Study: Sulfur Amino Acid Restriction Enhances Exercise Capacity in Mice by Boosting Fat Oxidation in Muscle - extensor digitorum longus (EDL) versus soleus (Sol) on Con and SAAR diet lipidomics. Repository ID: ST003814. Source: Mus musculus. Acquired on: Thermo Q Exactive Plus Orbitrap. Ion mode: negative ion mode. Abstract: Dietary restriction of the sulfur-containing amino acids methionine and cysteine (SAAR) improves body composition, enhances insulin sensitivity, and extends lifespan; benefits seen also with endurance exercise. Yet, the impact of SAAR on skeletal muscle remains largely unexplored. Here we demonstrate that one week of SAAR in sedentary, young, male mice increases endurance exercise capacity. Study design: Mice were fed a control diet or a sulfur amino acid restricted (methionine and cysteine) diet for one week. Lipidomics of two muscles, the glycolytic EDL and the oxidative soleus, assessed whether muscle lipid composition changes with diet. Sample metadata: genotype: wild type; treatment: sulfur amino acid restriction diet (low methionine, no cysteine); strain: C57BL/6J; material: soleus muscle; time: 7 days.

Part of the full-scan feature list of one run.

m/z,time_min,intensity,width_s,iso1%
337.230,7.41,4.1e5,26,-
341.270,7.41,4.1e5,24,-
327.161,7.41,3.0e5,17,-
245.095,7.41,2.8e5,10,-
221.843,7.41,2.6e5,63,-
415.307,7.41,2.3e5,21,-
407.280,7.41,2.1e5,49,-
489.249,7.41,2.0e5,17,-
492.033,7.41,1.7e5,10,-
350.242,7.41,1.6e5,15,-
343.285,7.41,1.5e5,14,-
219.139,7.41,1.4e5,11,-
494.030,7.41,1.4e5,7,-
205.160,7.41,1.3e5,10,-
308.195,7.41,1.3e5,14,-
393.172,7.43,4.2e5,17,-
430.317,7.43,3.3e5,8,-
234.126,7.43,2.0e5,6,-
297.048,7.43,1.3e5,7,-
585.401,7.43,1.3e5,53,-
251.129,7.45,6.6e5,13,17
293.162,7.45,2.1e5,7,-
583.385,7.45,1.7e5,50,-
615.376,7.45,1.3e5,21,-
415.166,7.45,1.3e5,7,-
409.296,7.48,7.2e5,22,28
441.322,7.48,7.0e5,42,27
459.230,7.48,4.5e5,15,28
453.322,7.48,3.6e5,50,-
513.344,7.48,3.0e5,50,33
761.393,7.48,2.8e5,11,42
527.359,7.48,2.8e5,54,-
391.286,7.48,2.6e5,11,-
433.237,7.48,2.0e5,8,-
498.344,7.48,1.9e5,8,-
509.348,7.48,1.9e5,64,-
311.342,7.48,1.8e5,10,-
503.229,7.48,1.8e5,11,-
451.307,7.48,1.7e5,67,-
445.281,7.48,1.4e5,15,-
440.310,7.48,1.3e5,35,-
313.079,7.48,1.3e5,8,-
329.176,7.50,9.5e5,20,-
232.111,7.50,5.8e5,8,-
273.150,7.50,4.2e5,10,-
233.119,7.50,4.0e5,11,-
337.166,7.50,3.4e5,11,-
343.155,7.50,2.7e5,8,-
597.401,7.50,1.6e5,71,-
571.386,7.50,1.4e5,57,-
464.183,7.50,1.4e5,7,-
717.386,7.50,1.3e5,11,-
483.333,7.52,7.2e5,26,27
283.171,7.52,2.8e5,11,-
465.322,7.52,2.1e5,57,-
223.170,7.52,1.9e5,8,-
205.123,7.52,1.8e5,13,-
465.286,7.52,1.5e5,36,-
215.165,7.55,7.5e5,14,-
403.225,7.55,1.8e5,11,-
310.997,7.55,1.6e5,8,-
504.318,7.55,1.3e5,18,-
518.334,7.55,1.2e5,11,-
231.139,7.57,1.2e6,10,14
343.228,7.57,1.1e6,10,30
223.134,7.57,8.5e5,11,13
277.217,7.57,5.0e5,13,-
423.312,7.57,3.5e5,29,-
341.212,7.57,3.5e5,11,-
474.343,7.57,3.3e5,8,-
232.098,7.57,3.1e5,10,-
437.291,7.57,2.2e5,56,-
446.275,7.57,2.1e5,15,-
255.176,7.57,2.0e5,11,-
451.270,7.57,2.0e5,14,-
429.322,7.57,1.8e5,29,-
553.375,7.57,1.8e5,67,-
222.077,7.57,1.5e5,8,-
240.169,7.57,1.5e5,10,-
386.264,7.57,1.4e5,22,-
502.302,7.57,1.3e5,13,-
490.303,7.57,1.3e5,20,-
433.141,7.59,9.6e5,28,27
229.181,7.59,7.0e5,22,-
297.127,7.59,6.0e5,10,26
439.307,7.59,5.7e5,45,-
265.181,7.59,5.5e5,31,-
281.212,7.59,5.4e5,67,-
475.262,7.59,4.9e5,11,30
467.338,7.59,4.3e5,65,32
287.166,7.59,3.9e5,17,-
325.001,7.59,3.3e5,11,-
303.161,7.59,3.2e5,18,-
337.185,7.59,2.9e5,13,-
301.217,7.59,2.8e5,10,-
419.257,7.59,2.3e5,8,-
319.156,7.59,1.9e5,13,-
359.223,7.59,1.8e5,28,-
203.108,7.59,1.7e5,11,-
459.290,7.59,1.5e5,8,-
368.253,7.59,1.4e5,33,-
456.332,7.62,8.8e5,8,27
351.254,7.62,3.7e5,42,30
221.191,7.62,3.4e5,8,-
289.181,7.62,2.7e5,42,-
396.312,7.62,2.3e5,8,-
465.182,7.62,2.0e5,21,-
530.333,7.62,1.9e5,29,-
412.343,7.62,1.8e5,7,-
337.135,7.62,1.7e5,6,-
398.218,7.62,1.7e5,7,-
503.316,7.62,1.4e5,18,-
546.329,7.62,1.4e5,33,-
479.338,7.62,1.3e5,64,-
219.176,7.62,1.3e5,11,-
344.195,7.62,1.3e5,8,-
588.376,7.62,1.3e5,36,-
311.346,7.62,1.3e5,11,-
277.145,7.64,8.3e5,15,22
497.349,7.64,4.4e5,43,-
485.349,7.64,2.7e5,60,-
538.336,7.64,1.9e5,8,-
357.208,7.64,1.9e5,26,-
382.268,7.64,1.3e5,32,-
397.296,7.66,9.7e5,18,25
301.145,7.66,6.2e5,10,31
407.188,7.66,5.4e5,13,23
397.200,7.66,2.7e5,14,-
433.215,7.66,1.9e5,7,-
435.275,7.66,1.6e5,52,-
383.143,7.66,1.4e5,10,-
315.161,7.68,1.0e6,10,21
315.254,7.68,9.2e5,17,19
429.334,7.68,9.2e5,8,24
287.223,7.68,7.3e5,29,18
393.228,7.68,3.9e5,13,-
285.186,7.68,2.4e5,15,-
245.155,7.68,2.0e5,14,-
231.175,7.71,3.3e5,19,-
526.315,7.71,2.7e5,10,-
407.265,7.71,2.0e5,7,-
435.147,7.71,1.6e5,10,-
241.217,7.71,1.6e5,13,-
544.349,7.71,1.5e5,18,-
220.147,7.73,8.3e5,10,-
496.064,7.73,5.4e5,11,27
513.380,7.73,2.3e5,70,-
451.151,7.73,1.8e5,8,-
500.058,7.73,1.5e5,8,-
498.352,7.73,1.2e5,18,-
365.270,7.75,1.0e6,14,23
291.197,7.75,5.3e5,60,-
355.204,7.75,4.5e5,12,-
541.375,7.75,2.5e5,61,-
587.265,7.75,2.4e5,11,-
239.067,7.75,2.3e5,17,-
474.307,7.75,1.6e5,25,-
581.406,7.75,1.5e5,61,-
429.205,7.75,1.5e5,15,-
263.950,7.75,1.3e5,58,-
543.390,7.75,1.3e5,47,-
499.365,7.78,3.6e5,45,-
649.411,7.78,3.4e5,7,40
557.320,7.78,2.9e5,18,-
567.296,7.78,2.7e5,8,-
511.254,7.78,1.9e5,8,-
567.391,7.78,1.7e5,72,-
632.403,7.78,1.7e5,10,-
542.161,7.78,1.4e5,8,-
485.385,7.78,1.3e5,56,-
369.301,7.80,1.2e6,11,29
627.370,7.80,8.4e5,7,49
332.195,7.80,7.2e5,11,-
478.016,7.80,7.0e5,7,23
649.351,7.80,6.2e5,7,35
371.280,7.80,6.0e5,32,31
500.358,7.80,4.0e5,10,-
371.140,7.80,3.4e5,10,-
595.312,7.80,3.0e5,8,-
350.233,7.80,2.8e5,10,-
477.187,7.80,2.7e5,8,-
443.338,7.80,2.4e5,36,-
357.301,7.80,2.3e5,22,-
631.402,7.80,2.2e5,8,-
492.033,7.80,1.8e5,7,-
472.027,7.80,1.7e5,6,-
645.382,7.80,1.6e5,6,-
630.388,7.80,1.5e5,7,-
595.422,7.80,1.3e5,52,-
583.401,7.80,1.3e5,6,-
337.206,7.82,1.1e6,12,17
611.434,7.82,5.9e5,6,39
736.516,7.82,4.3e5,7,-
233.265,7.82,3.9e5,7,-
481.354,7.82,3.6e5,54,-
398.158,7.82,2.9e5,10,-
306.216,7.82,2.9e5,46,-
409.169,7.82,2.8e5,8,-
633.414,7.82,2.1e5,7,-
471.370,7.82,2.0e5,40,-
